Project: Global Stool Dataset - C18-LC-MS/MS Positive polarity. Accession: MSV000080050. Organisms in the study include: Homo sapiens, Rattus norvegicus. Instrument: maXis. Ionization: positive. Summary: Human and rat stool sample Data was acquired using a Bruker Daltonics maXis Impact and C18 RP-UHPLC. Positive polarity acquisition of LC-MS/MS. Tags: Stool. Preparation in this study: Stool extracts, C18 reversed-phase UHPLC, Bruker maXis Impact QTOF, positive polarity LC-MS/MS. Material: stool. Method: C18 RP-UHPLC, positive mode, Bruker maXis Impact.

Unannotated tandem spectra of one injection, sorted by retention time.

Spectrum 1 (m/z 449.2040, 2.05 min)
> 120.0808/291
> 142.1214/275
> 159.1149/376
> 169.0963/279
> 196.1144/272
> 213.0675/311
> 221.1302/270
> 261.0790/277
> 447.1870/263
> 449.2043/1000

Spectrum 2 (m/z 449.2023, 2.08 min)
> 136.0750/169
> 187.1129/147
> 190.0884/140
> 208.0556/134
> 212.0976/167
> 229.1062/128
> 247.1255/128
> 305.1259/128
> 447.1721/358
> 449.2014/1000

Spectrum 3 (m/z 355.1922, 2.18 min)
> 136.0787/749
> 140.0727/687
> 150.0567/734
> 212.1012/682
> 222.1124/656
> 237.1256/723
> 240.1250/1000
> 297.1624/718
> 336.1452/964
> 353.1260/646

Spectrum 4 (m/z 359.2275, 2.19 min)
> 129.0644/535
> 129.1028/769
> 138.0914/440
> 182.1293/891
> 183.1153/1000
> 199.0326/424
> 200.1419/442
> 210.1143/410
> 215.1393/667
> 341.1441/431

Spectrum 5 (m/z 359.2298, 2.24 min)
> 110.0684/448
> 129.1010/400
> 138.0902/457
> 143.1178/527
> 155.1179/379
> 182.1284/425
> 183.1151/1000
> 196.1480/803
> 197.1295/597
> 357.2008/453

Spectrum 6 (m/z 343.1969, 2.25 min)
> 120.0807/110
> 124.0733/88
> 146.0931/174
> 162.0878/90
> 186.1216/157
> 215.1348/92
> 239.1497/91
> 244.2120/89
> 341.1886/120
> 343.1989/1000

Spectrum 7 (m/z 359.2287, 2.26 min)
> 138.0963/392
> 182.1292/665
> 183.1140/1000
> 194.1220/376
> 196.1462/545
> 197.1299/627
> 215.1373/365
> 217.0361/344
> 219.1496/437
> 357.1782/507

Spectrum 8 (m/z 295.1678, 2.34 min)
> 107.0520/67
> 118.0662/75
> 119.0504/177
> 133.0781/106
> 136.0767/1000
> 137.0790/98
> 177.1050/79
> 182.0770/66
> 195.1149/460
> 295.1663/459

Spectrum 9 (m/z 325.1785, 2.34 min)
> 107.0617/155
> 129.0992/83
> 147.0927/66
> 189.1031/208
> 193.0987/65
> 207.1144/1000
> 208.1169/182
> 225.1251/141
> 323.1581/82
> 325.1784/975

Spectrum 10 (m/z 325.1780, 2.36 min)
> 108.0457/47
> 135.0945/47
> 147.0946/81
> 161.1071/46
> 184.0493/60
> 189.1043/156
> 207.1136/1000
> 208.1169/186
> 225.1237/71
> 325.1790/722

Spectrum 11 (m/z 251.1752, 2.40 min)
> 110.0828/235
> 118.0673/157
> 121.0780/194
> 151.1241/478
> 152.1291/190
> 161.1104/173
> 162.0945/161
> 177.0759/164
> 207.0933/157
> 251.1761/1000

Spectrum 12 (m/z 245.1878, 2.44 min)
> 115.0543/72
> 120.0819/103
> 142.0635/92
> 170.0615/235
> 171.0633/75
> 197.0723/1000
> 198.0757/199
> 215.0825/596
> 216.0862/103
> 243.0706/70

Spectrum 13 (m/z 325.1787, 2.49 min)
> 101.0611/52
> 107.0616/112
> 189.1038/192
> 207.1146/1000
> 208.1183/123
> 225.1241/64
> 325.1787/533

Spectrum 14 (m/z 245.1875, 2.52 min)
> 142.0676/96
> 168.0685/71
> 170.0608/384
> 171.0610/84
> 197.0710/1000
> 198.0755/420
> 215.0830/761
> 216.0867/187
> 225.0672/77
> 226.0614/71

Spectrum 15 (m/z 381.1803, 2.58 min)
> 110.0736/390
> 128.0767/355
> 136.0764/307
> 139.0390/372
> 140.1199/1000
> 173.1283/604
> 203.1231/301
> 248.1021/309
> 262.1271/306
> 379.1926/442

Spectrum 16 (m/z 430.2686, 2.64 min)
> 143.1193/1000
> 171.1129/554
> 185.1660/268
> 213.1653/253
> 215.1416/183
> 219.1314/190
> 228.1335/407
> 295.0983/206
> 428.1676/263
> 428.2012/205

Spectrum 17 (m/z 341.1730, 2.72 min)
> 120.0820/210
> 177.1027/228
> 205.1004/340
> 223.1095/222
> 239.1432/194
> 241.1210/285
> 259.1460/199
> 323.1623/222
> 339.1950/306
> 341.1737/1000

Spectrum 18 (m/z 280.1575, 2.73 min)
> 119.0589/76
> 120.0821/144
> 121.0882/49
> 148.0763/343
> 149.0743/54
> 165.0683/87
> 166.0885/52
> 180.1035/1000
> 181.1065/108
> 280.1574/436

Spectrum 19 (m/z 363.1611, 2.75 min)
> 120.0800/155
> 137.0254/295
> 150.0589/188
> 163.0430/258
> 263.1047/668
> 264.1112/150
> 265.0542/168
> 283.0628/402
> 361.1765/171
> 363.1600/1000

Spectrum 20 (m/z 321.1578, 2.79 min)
> 129.1004/76
> 135.0687/103
> 185.0831/76
> 203.0944/1000
> 204.0954/131
> 219.1153/207
> 221.1032/346
> 303.1489/234
> 319.1685/230
> 321.1579/753

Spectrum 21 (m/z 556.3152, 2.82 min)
> 129.1057/180
> 158.0998/205
> 186.1240/158
> 200.1397/994
> 213.0842/181
> 228.1360/793
> 230.1156/1000
> 231.1163/435
> 245.1202/174
> 327.2055/172

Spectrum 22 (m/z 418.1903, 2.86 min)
> 143.1196/268
> 157.1357/237
> 164.0721/318
> 178.0861/221
> 214.0838/175
> 241.1307/156
> 300.1231/162
> 332.1537/233
> 416.1858/187
> 418.1901/1000

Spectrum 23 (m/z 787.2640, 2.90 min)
> 445.2231/71
> 507.1860/41
> 577.2667/205
> 578.2774/76
> 639.2275/120
> 640.2245/59
> 657.2379/1000
> 658.2371/421
> 659.2399/59
> 787.2644/701

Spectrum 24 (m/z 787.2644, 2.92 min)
> 445.2238/68
> 577.2686/245
> 578.2670/70
> 639.2247/164
> 640.2266/85
> 657.2349/1000
> 658.2409/328
> 659.2377/95
> 787.2650/518

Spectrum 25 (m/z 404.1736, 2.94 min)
> 120.0810/186
> 129.1025/206
> 130.0694/108
> 136.0775/182
> 152.0684/113
> 173.1329/118
> 188.0742/161
> 250.1062/119
> 402.2051/111
> 404.1762/1000

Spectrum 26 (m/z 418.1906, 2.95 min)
> 120.0846/133
> 164.0746/236
> 170.0623/132
> 178.0891/284
> 211.0812/131
> 332.1548/282
> 402.2001/153
> 416.1836/183
> 416.1909/156
> 418.1911/1000

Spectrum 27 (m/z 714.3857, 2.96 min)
> 155.0806/845
> 204.1021/324
> 229.1291/409
> 283.1773/511
> 303.1618/334
> 311.1714/690
> 394.2083/362
> 457.2419/664
> 514.2653/1000
> 714.3906/731

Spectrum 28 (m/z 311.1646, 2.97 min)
> 111.0566/43
> 112.0410/84
> 193.0991/325
> 194.1019/47
> 209.1304/84
> 211.1099/338
> 212.1131/45
> 293.1526/125
> 309.1847/94
> 311.1645/1000

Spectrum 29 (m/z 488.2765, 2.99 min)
> 110.0736/291
> 132.1051/424
> 143.1190/1000
> 169.0625/249
> 171.1148/497
> 215.1410/228
> 240.1039/240
> 254.1558/259
> 258.1112/262
> 300.1602/356

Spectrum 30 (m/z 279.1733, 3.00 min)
> 103.0557/191
> 120.0826/1000
> 121.0849/123
> 166.0875/79
> 180.1042/81

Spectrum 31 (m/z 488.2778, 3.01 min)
> 132.1043/490
> 143.1193/1000
> 171.1145/702
> 187.0718/181
> 189.1252/302
> 201.0903/199
> 201.1255/218
> 215.1395/196
> 254.1514/293
> 300.1608/289

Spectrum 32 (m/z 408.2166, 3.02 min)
> 120.0828/1000
> 136.0770/189
> 233.1667/276
> 250.1169/140
> 261.1522/165
> 273.1252/192
> 289.1583/169
> 291.1348/147
> 309.1435/147
> 406.1774/140

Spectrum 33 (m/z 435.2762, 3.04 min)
> 120.0828/557
> 156.0781/522
> 157.1052/308
> 173.1292/401
> 201.1257/297
> 305.1655/272
> 322.1919/297
> 361.1460/388
> 433.2012/448
> 435.2741/1000

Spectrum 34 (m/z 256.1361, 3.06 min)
> 110.0714/113
> 154.0689/132
> 156.0823/1000
> 157.0875/109
> 171.0674/114
> 184.0775/203
> 185.0815/88
> 211.0891/266
> 229.1004/180
> 256.1338/139

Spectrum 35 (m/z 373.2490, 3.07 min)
> 120.0804/165
> 129.0670/548
> 129.1042/312
> 152.1071/178
> 169.1346/188
> 196.1461/850
> 197.1301/1000
> 198.1317/151
> 214.1092/201
> 214.1579/512

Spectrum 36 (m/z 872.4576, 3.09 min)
> 254.1522/389
> 271.1327/544
> 283.1763/532
> 435.2048/385
> 479.2195/366
> 615.3195/689
> 616.3229/438
> 672.3444/982
> 696.3805/407
> 872.4609/1000

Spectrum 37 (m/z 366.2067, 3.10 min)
> 120.0826/142
> 123.0469/160
> 128.1086/130
> 129.1034/144
> 136.0768/1000
> 137.0770/178
> 173.1300/489
> 182.0832/133
> 207.1144/252
> 364.1924/151

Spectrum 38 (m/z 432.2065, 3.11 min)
> 110.0735/86
> 143.1215/102
> 157.1354/105
> 173.1282/95
> 178.0889/270
> 201.1247/78
> 332.1526/140
> 416.2172/75
> 430.2032/74
> 432.2063/1000

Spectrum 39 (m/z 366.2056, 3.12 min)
> 120.0838/93
> 136.0768/1000
> 137.0836/126
> 152.0744/70
> 173.1305/191
> 207.1146/199
> 249.1648/64
> 267.1329/79
> 364.1932/99
> 366.2028/66

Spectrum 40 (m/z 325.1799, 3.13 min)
> 101.0610/37
> 125.0727/71
> 126.0572/116
> 163.0883/85
> 181.0987/72
> 207.1156/269
> 225.1256/431
> 226.1272/47
> 307.1683/83
> 325.1805/1000

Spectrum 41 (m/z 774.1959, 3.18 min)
> 346.1045/1000
> 347.1117/185
> 364.1173/214
> 365.1112/158
> 381.1675/164
> 426.0730/438
> 427.0813/186
> 444.0883/232
> 498.0993/173
> 774.1987/331

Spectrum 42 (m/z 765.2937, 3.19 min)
> 213.0926/1000
> 230.1200/387
> 296.1312/841
> 313.1588/229
> 342.1377/234
> 359.1646/896
> 425.1759/269
> 488.2059/222
> 748.2704/243
> 765.2915/389

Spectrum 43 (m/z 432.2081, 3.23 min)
> 178.0877/329
> 181.0520/147
> 201.1235/113
> 221.1293/104
> 229.1206/125
> 235.1175/113
> 252.1500/107
> 332.1549/203
> 416.1759/128
> 432.2074/1000

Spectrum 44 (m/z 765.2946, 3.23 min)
> 213.0931/1000
> 214.0937/324
> 230.1203/377
> 296.1305/652
> 333.1549/447
> 341.1529/397
> 359.1631/934
> 425.1693/351
> 748.2739/397
> 765.2980/503

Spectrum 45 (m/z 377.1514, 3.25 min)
> 172.0882/180
> 198.0677/86
> 200.0840/94
> 216.0789/126
> 243.0907/1000
> 244.0931/148
> 261.1259/44
> 277.1222/59
> 359.1415/49
> 377.1538/308

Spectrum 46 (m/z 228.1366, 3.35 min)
> 154.0676/473
> 155.0672/75
> 181.0787/1000
> 182.0821/164
> 199.0890/525
> 200.0924/89

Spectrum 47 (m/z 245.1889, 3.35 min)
> 130.0671/359
> 144.0833/504
> 156.0789/277
> 157.0911/340
> 167.0743/732
> 168.0833/856
> 172.1144/466
> 182.0980/1000
> 183.1027/355
> 228.1057/306

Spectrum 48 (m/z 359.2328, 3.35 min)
> 120.0807/259
> 129.1024/390
> 138.0910/250
> 141.1042/647
> 155.1198/827
> 156.0822/261
> 166.0878/295
> 183.1144/624
> 200.1418/1000
> 214.1112/240

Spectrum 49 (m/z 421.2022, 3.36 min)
> 110.0745/208
> 120.0821/423
> 136.0791/342
> 180.1066/222
> 205.0457/243
> 321.1531/212
> 375.1931/249
> 418.1924/203
> 419.1944/436
> 421.2050/1000

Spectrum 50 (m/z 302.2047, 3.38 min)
> 100.0787/96
> 112.0771/77
> 140.0726/155
> 143.1197/1000
> 144.1226/132
> 166.1269/88
> 168.1046/83
> 266.1762/91
> 267.1820/61
> 302.2012/123

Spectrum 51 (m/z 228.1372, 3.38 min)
> 128.0530/52
> 154.0667/458
> 155.0682/80
> 181.0781/1000
> 182.0808/132
> 183.0835/45
> 199.0891/522
> 200.0927/103
> 209.0720/42

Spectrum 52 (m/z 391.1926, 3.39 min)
> 129.1049/54
> 136.0780/210
> 173.0738/52
> 245.1316/97
> 273.1259/521
> 274.1276/65
> 291.1367/143
> 389.1746/62
> 389.2118/62
> 391.1914/1000

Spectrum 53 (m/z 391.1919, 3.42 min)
> 120.0820/56
> 136.0789/64
> 159.0940/36
> 173.0723/50
> 245.1313/64
> 273.1267/508
> 274.1284/75
> 291.1381/134
> 389.1797/42
> 391.1915/1000

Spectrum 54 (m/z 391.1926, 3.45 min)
> 136.0785/45
> 173.0729/57
> 245.1318/91
> 273.1266/646
> 274.1292/106
> 291.1375/191
> 292.1409/60
> 293.1545/52
> 389.1844/52
> 391.1928/1000

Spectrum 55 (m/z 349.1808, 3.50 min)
> 120.0824/75
> 149.0727/147
> 161.0725/58
> 178.0970/69
> 249.1264/955
> 250.1312/81
> 290.1558/72
> 307.1350/56
> 330.2336/70
> 349.1807/1000

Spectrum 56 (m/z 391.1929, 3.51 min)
> 136.0773/66
> 173.0725/53
> 191.0829/33
> 227.1208/36
> 245.1319/85
> 273.1273/481
> 274.1303/76
> 291.1377/297
> 292.1399/43
> 391.1928/1000

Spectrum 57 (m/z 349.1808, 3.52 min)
> 120.0829/97
> 129.1035/91
> 149.0726/153
> 157.0845/102
> 160.0931/65
> 180.1019/85
> 249.1272/717
> 250.1321/71
> 251.1390/66
> 349.1796/1000

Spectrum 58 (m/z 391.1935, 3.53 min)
> 120.0824/89
> 136.0777/194
> 173.0731/73
> 227.1198/67
> 245.1310/99
> 273.1276/603
> 274.1301/122
> 291.1381/306
> 292.1411/66
> 391.1925/1000

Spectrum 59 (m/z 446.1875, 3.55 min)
> 101.0621/156
> 137.0615/308
> 166.0890/309
> 192.0678/232
> 210.0794/194
> 266.1429/180
> 292.1238/386
> 310.1336/449
> 346.1354/162
> 446.1890/1000

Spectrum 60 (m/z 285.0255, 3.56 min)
> 92.0516/240
> 108.0465/1000
> 109.0515/59
> 130.0191/155
> 132.0155/59
> 156.0137/813
> 157.0147/57
> 158.0099/60
> 160.0786/54
> 239.1794/63

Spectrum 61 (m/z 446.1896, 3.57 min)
> 137.0620/376
> 138.0631/91
> 166.0884/238
> 192.0680/145
> 210.0788/221
> 266.1436/224
> 292.1228/403
> 310.1339/387
> 346.1339/72
> 446.1880/1000

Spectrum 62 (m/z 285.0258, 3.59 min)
> 92.0515/195
> 105.0722/61
> 108.0467/1000
> 130.0183/174
> 133.1041/98
> 147.1190/99
> 156.0139/924
> 157.0161/70
> 160.0778/79
> 251.1683/64

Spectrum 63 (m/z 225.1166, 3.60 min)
> 91.0552/70
> 105.0726/67
> 117.0721/78
> 119.0878/273
> 133.1045/79
> 137.0981/113
> 154.0670/393
> 181.0784/1000
> 199.0892/531
> 209.0741/66

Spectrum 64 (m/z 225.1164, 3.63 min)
> 105.0714/91
> 109.0771/55
> 119.0874/86
> 137.0985/68
> 153.0574/74
> 154.0670/539
> 181.0781/1000
> 182.0825/46
> 199.0887/503
> 200.0918/58

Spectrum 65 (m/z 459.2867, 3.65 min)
> 120.0844/762
> 129.1041/1000
> 133.0878/678
> 169.1351/719
> 197.1258/680
> 201.1237/585
> 215.1419/913
> 229.1573/545
> 457.2310/568
> 457.2469/542

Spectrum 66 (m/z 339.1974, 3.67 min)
> 126.0940/90
> 136.0780/191
> 151.0772/87
> 163.0881/64
> 164.0734/92
> 181.0994/114
> 182.0845/74
> 194.1183/68
> 196.0997/1000
> 197.0850/267

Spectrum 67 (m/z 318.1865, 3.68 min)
> 117.0592/86
> 130.0675/218
> 132.0830/506
> 142.0679/172
> 144.0824/403
> 159.0941/1000
> 160.0963/84
> 170.0617/248
> 188.0725/159
> 301.1572/92

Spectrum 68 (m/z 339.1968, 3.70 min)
> 120.0823/77
> 122.0629/74
> 126.0936/122
> 136.0774/184
> 137.0618/62
> 163.0885/215
> 164.0731/132
> 181.0991/390
> 196.0991/1000
> 197.0832/240

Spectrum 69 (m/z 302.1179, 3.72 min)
> 119.0618/130
> 137.0495/51
> 138.0571/219
> 148.0654/120
> 149.0731/1000
> 150.0757/118
> 152.0726/197
> 153.0801/295
> 165.0682/192
> 302.1165/66

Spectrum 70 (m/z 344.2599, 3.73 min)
> 120.0820/137
> 132.1036/181
> 185.1674/1000
> 186.1706/155
> 199.1839/192
> 213.1653/218
> 231.1731/154
> 245.1898/339
> 267.0660/129
> 342.2079/133

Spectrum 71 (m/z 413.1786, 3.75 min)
> 133.0671/153
> 144.0836/132
> 172.0781/133
> 190.0889/767
> 191.0914/100
> 217.0995/113
> 235.1100/124
> 245.0953/349
> 291.1022/1000
> 292.1060/134

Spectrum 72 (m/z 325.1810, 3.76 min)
> 136.0777/646
> 137.0810/46
> 164.0727/1000
> 165.0751/115
> 182.0838/144

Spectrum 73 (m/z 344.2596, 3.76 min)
> 110.0717/407
> 120.0829/339
> 162.0933/417
> 173.1320/307
> 185.1669/1000
> 199.1826/795
> 204.0683/303
> 231.1763/277
> 245.1895/419
> 267.0698/469

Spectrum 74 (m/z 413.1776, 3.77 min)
> 133.0669/192
> 144.0829/205
> 164.0725/109
> 172.0785/167
> 190.0892/884
> 191.0939/131
> 217.0998/177
> 245.0959/425
> 291.1020/1000
> 292.1055/167

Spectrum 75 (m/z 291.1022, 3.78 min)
> 103.0574/361
> 120.0869/519
> 177.0530/356
> 194.1280/331
> 195.1084/333
> 212.0730/424
> 213.0794/491
> 216.0973/343
> 229.1022/1000
> 230.1081/938

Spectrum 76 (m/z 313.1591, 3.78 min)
> 103.0562/132
> 120.0830/1000
> 121.0858/109
> 166.0901/53
> 253.0952/48

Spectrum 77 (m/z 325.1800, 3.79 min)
> 124.0767/52
> 126.0927/67
> 136.0779/709
> 137.0804/45
> 164.0732/1000
> 165.0749/88
> 182.0838/189

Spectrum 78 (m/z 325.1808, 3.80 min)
> 124.0782/42
> 126.0933/100
> 136.0778/714
> 137.0626/80
> 137.0795/75
> 164.0731/1000
> 165.0744/87
> 182.0833/175

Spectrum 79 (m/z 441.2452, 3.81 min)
> 120.0828/47
> 185.1676/48
> 229.1578/263
> 239.1081/46
> 243.1284/260
> 244.1313/102
> 253.0981/48
> 316.1589/1000
> 317.1624/290
> 441.2400/66

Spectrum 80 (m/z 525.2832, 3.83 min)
> 120.0823/74
> 136.0775/130
> 215.1432/79
> 223.1110/74
> 265.1299/79
> 306.1502/128
> 349.1530/124
> 378.1651/71
> 412.1889/204
> 525.2897/1000

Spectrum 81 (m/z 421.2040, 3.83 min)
> 120.0832/152
> 166.1237/129
> 180.1028/151
> 247.1111/206
> 263.1424/154
> 321.1853/1000
> 322.1887/244
> 347.1658/115
> 403.1941/141
> 421.2039/836

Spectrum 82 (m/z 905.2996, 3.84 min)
> 143.1148/114
> 175.1212/99
> 215.0775/105
> 247.1109/144
> 279.1457/100
> 361.1665/102
> 451.1064/109
> 574.2064/111
> 625.2684/105
> 905.3008/1000

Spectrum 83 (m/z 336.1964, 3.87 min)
> 114.0564/444
> 120.0825/548
> 136.0752/274
> 142.0511/1000
> 143.1208/559
> 148.0767/616
> 166.0894/594
> 176.0724/351
> 180.1028/332
> 194.0831/790

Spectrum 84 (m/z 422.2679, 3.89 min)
> 120.0819/898
> 131.0505/456
> 180.1030/450
> 201.1226/515
> 215.1422/1000
> 229.1025/540
> 272.1295/711
> 323.1634/584
> 342.2044/479
> 378.2233/483

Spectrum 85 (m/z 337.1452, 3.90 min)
> 114.0573/806
> 120.0839/829
> 142.0509/487
> 148.0791/474
> 164.0738/443
> 177.1078/394
> 180.1061/540
> 194.0838/362
> 196.0987/1000
> 214.1073/462

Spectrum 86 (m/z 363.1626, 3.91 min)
> 120.0819/399
> 136.0796/155
> 152.0733/1000
> 153.0795/157
> 166.0886/179
> 194.0837/811
> 195.0851/130
> 207.1150/265
> 284.0963/122
> 361.1879/171

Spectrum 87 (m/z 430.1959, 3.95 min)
> 120.0828/595
> 136.0778/769
> 159.0928/397
> 166.0899/542
> 173.1299/373
> 180.1033/397
> 187.1130/393
> 200.1419/388
> 201.1281/377
> 430.1980/1000

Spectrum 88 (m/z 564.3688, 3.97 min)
> 120.0817/1000
> 133.0891/572
> 136.0782/477
> 180.1055/442
> 203.1036/468
> 215.1435/408
> 217.1219/711
> 219.1516/426
> 232.1320/404
> 251.1194/384

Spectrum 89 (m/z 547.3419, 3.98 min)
> 120.0819/788
> 129.1035/602
> 136.0777/869
> 173.1310/602
> 180.1021/1000
> 185.1311/542
> 215.1412/798
> 216.1045/531
> 266.1448/562
> 290.1375/646

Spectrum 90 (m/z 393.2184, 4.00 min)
> 120.0824/1000
> 129.1063/489
> 141.1049/425
> 149.0626/362
> 166.0888/407
> 180.1053/464
> 183.1154/416
> 191.0361/714
> 200.1436/972
> 391.2275/417

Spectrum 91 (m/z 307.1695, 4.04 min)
> 122.0641/98
> 124.0768/140
> 126.0936/127
> 136.0771/730
> 137.0807/94
> 138.0937/457
> 164.0729/1000
> 165.0780/208
> 176.0722/117
> 180.1043/175

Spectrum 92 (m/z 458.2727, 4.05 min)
> 134.0620/336
> 136.0782/169
> 136.1138/309
> 152.0725/841
> 180.1053/267
> 182.1204/1000
> 201.1260/185
> 247.1858/167
> 307.2043/478
> 415.3004/171

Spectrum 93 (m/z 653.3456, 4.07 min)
> 110.0724/31
> 116.0731/42
> 136.0776/40
> 180.1048/47
> 201.1263/39
> 215.1433/31
> 273.1233/29
> 279.1364/36
> 326.2063/30
> 653.3461/1000

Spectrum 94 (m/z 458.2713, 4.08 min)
> 136.0736/684
> 152.0729/757
> 155.1196/444
> 159.0939/646
> 180.1032/844
> 182.1185/1000
> 201.1225/769
> 229.1299/448
> 259.1119/587
> 307.2032/531

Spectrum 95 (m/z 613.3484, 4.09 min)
> 130.0854/27
> 136.0777/30
> 173.1286/28
> 180.1023/37
> 196.0981/28
> 201.1264/29
> 215.1436/38
> 292.0986/135
> 611.3037/30
> 613.3490/1000

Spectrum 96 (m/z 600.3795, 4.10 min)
> 143.1189/540
> 171.1148/1000
> 203.1399/117
> 228.1365/304
> 242.1525/871
> 299.1766/202
> 313.2274/254
> 341.2213/152
> 359.2335/125
> 398.2462/147

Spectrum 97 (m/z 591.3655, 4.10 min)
> 133.0876/477
> 136.0776/583
> 180.1054/1000
> 215.1362/548
> 229.1116/482
> 266.1543/501
> 277.1599/512
> 279.1374/721
> 309.1460/496
> 589.2996/652

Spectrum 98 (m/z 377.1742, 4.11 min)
> 120.0816/1000
> 165.0569/202
> 169.1355/117
> 172.1180/292
> 176.1079/164
> 180.1050/126
> 216.1063/131
> 217.1378/301
> 219.1497/119
> 233.1531/161

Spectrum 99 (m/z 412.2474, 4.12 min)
> 120.0827/69
> 136.0766/47
> 149.1097/38
> 180.1037/62
> 190.0875/84
> 235.1134/51
> 295.1670/160
> 296.1725/55
> 320.1831/41
> 412.2483/1000

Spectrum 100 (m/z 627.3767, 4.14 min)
> 120.0829/121
> 143.1183/257
> 166.0869/117
> 171.1142/465
> 242.1891/95
> 245.1140/806
> 270.1825/1000
> 271.1899/167
> 383.2699/101
> 625.2541/95

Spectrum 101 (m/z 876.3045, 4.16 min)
> 109.0307/318
> 126.0547/1000
> 155.0785/289
> 156.0756/268
> 180.1001/279
> 258.0974/714
> 276.1079/654
> 276.1408/281
> 438.1653/315
> 876.3067/279

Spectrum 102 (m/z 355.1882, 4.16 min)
> 110.0727/194
> 126.0925/90
> 136.0778/127
> 138.0569/94
> 166.0535/115
> 180.0664/174
> 180.1041/121
> 181.1056/93
> 196.0977/1000
> 198.0778/238

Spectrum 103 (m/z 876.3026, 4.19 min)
> 109.0288/193
> 126.0550/1000
> 155.0686/319
> 182.0787/217
> 240.0905/207
> 258.0969/329
> 276.1085/620
> 277.1120/228
> 441.1604/193
> 873.4241/200

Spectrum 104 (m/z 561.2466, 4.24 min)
> 120.0803/399
> 136.0759/702
> 180.0999/863
> 201.1221/631
> 215.1373/473
> 232.1319/432
> 276.1195/489
> 300.1495/392
> 544.2381/454
> 561.2415/1000

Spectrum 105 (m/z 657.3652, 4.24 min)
> 136.0751/168
> 164.0704/215
> 180.1015/138
> 182.0807/407
> 228.1376/121
> 344.1719/217
> 345.1757/169
> 347.1527/140
> 349.1492/118
> 657.3689/1000

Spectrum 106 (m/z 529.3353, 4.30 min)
> 120.0806/390
> 143.1160/1000
> 171.1118/925
> 180.1011/262
> 183.1508/261
> 197.1262/297
> 220.1311/234
> 221.1412/455
> 242.1476/605
> 246.1483/457

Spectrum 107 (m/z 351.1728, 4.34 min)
> 136.0749/135
> 137.0816/65
> 144.0847/41
> 175.1226/50
> 180.1022/42
> 190.0853/86
> 196.0974/1000
> 197.1017/108
> 288.2018/50
> 334.2163/56

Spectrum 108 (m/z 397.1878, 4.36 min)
> 117.0713/174
> 118.0676/406
> 131.0743/137
> 144.0824/197
> 146.0977/151
> 164.0725/507
> 190.0904/1000
> 191.0914/271
> 351.1779/973
> 352.1782/627

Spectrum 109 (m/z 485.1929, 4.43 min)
> 120.0829/567
> 130.0665/895
> 150.0571/886
> 152.0721/494
> 159.0925/671
> 180.1030/1000
> 243.1379/711
> 282.1350/494
> 415.1894/498
> 485.1960/656

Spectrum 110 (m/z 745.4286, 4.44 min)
> 136.0777/126
> 180.1044/116
> 199.1843/103
> 215.1493/136
> 227.1789/286
> 246.1483/115
> 277.1576/111
> 390.2426/445
> 742.2640/103
> 745.4304/1000

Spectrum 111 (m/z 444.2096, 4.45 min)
> 120.0836/667
> 136.0776/847
> 180.1029/948
> 280.1544/349
> 299.1388/377
> 306.1395/372
> 317.1513/1000
> 318.1534/416
> 324.1492/342
> 444.2147/671

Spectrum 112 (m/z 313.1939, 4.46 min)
> 126.0924/1000
> 134.0988/202
> 194.1182/250
> 196.1350/287
> 208.1333/429
> 213.1407/475
> 236.1324/564
> 247.0766/387
> 250.1445/218
> 313.1949/242

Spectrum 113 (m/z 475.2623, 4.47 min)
> 120.0832/111
> 125.0724/97
> 171.0780/133
> 180.1033/764
> 181.1073/103
> 183.0753/137
> 290.1525/122
> 349.1552/159
> 350.1745/247
> 475.2630/1000

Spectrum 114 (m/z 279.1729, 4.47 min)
> 103.0564/145
> 119.0763/64
> 120.0826/1000
> 121.0846/127
> 149.0651/77
> 160.0859/63
> 187.0813/61
> 189.1349/59
> 204.0963/63
> 204.1380/76

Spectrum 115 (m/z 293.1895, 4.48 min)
> 103.0562/192
> 115.9610/126
> 120.0821/1000
> 130.0656/146
> 168.1056/132
> 223.1211/127
> 236.1322/152
> 247.0842/161
> 248.1817/127
> 277.1948/124

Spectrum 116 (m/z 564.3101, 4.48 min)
> 120.0819/448
> 180.1044/488
> 182.0925/470
> 205.0964/246
> 206.0855/244
> 212.1061/380
> 254.1163/500
> 272.1287/1000
> 474.2779/432
> 564.3103/851

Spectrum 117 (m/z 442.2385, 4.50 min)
> 120.0825/405
> 136.0772/972
> 166.0873/212
> 180.1027/241
> 249.1649/128
> 299.1425/456
> 300.1467/144
> 315.1385/234
> 317.1537/1000
> 318.1539/156

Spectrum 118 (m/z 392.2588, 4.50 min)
> 103.0568/318
> 120.0821/1000
> 137.0612/314
> 164.0737/308
> 165.0552/368
> 166.0583/313
> 180.1040/897
> 271.1244/371
> 279.1692/290
> 351.1724/328
